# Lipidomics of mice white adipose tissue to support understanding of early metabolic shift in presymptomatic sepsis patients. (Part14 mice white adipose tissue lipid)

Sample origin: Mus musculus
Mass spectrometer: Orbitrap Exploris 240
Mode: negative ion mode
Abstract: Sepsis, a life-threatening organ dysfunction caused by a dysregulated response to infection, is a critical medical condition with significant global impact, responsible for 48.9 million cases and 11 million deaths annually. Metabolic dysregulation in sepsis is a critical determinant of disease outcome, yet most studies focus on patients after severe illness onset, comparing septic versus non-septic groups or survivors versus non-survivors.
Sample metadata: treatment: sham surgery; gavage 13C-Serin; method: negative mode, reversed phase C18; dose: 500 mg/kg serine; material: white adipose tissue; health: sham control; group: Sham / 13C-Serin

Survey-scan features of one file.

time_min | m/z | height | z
6.41 | 885.550 | 3.0e5 | -
6.41 | 850.113 | 2.6e5 | -
6.41 | 224.027 | 2.6e5 | -
6.41 | 745.117 | 2.3e5 | -
6.41 | 733.521 | 2.2e5 | -
6.41 | 894.548 | 2.0e5 | -
6.42 | 843.539 | 1.5e6 | 1
6.42 | 786.506 | 7.2e5 | 1
6.42 | 931.145 | 3.3e5 | 1
6.42 | 834.564 | 2.3e5 | 1
6.42 | 502.137 | 2.2e5 | -
6.43 | 968.174 | 3.8e5 | 1
6.43 | 713.146 | 2.9e5 | 1
6.43 | 852.572 | 2.3e5 | -
6.44 | 877.130 | 4.4e5 | 1
6.44 | 640.437 | 3.2e5 | 1
6.44 | 225.897 | 2.8e5 | -
6.46 | 649.333 | 1.4e6 | 1
6.46 | 659.362 | 1.4e6 | 1
6.46 | 669.391 | 6.7e5 | 1
6.46 | 685.309 | 6.1e5 | 1
6.46 | 221.843 | 4.2e5 | -
6.46 | 967.174 | 3.5e5 | -
6.47 | 210.950 | 6.0e5 | -
6.47 | 219.845 | 5.6e5 | -
6.47 | 695.339 | 2.2e5 | 1
6.47 | 689.305 | 2.0e5 | 1
6.48 | 712.492 | 4.1e5 | 1
6.48 | 229.874 | 2.8e5 | -
6.49 | 493.242 | 3.4e5 | -
6.49 | 803.195 | 2.9e5 | -
6.49 | 205.840 | 2.8e5 | -
6.50 | 221.025 | 5.5e5 | -
6.50 | 215.868 | 3.6e5 | -
6.50 | 686.438 | 3.4e5 | 1
6.50 | 239.949 | 3.3e5 | -
6.50 | 207.837 | 2.8e5 | -
6.50 | 789.545 | 2.8e5 | -
6.50 | 229.921 | 2.5e5 | -
6.50 | 217.865 | 2.4e5 | -
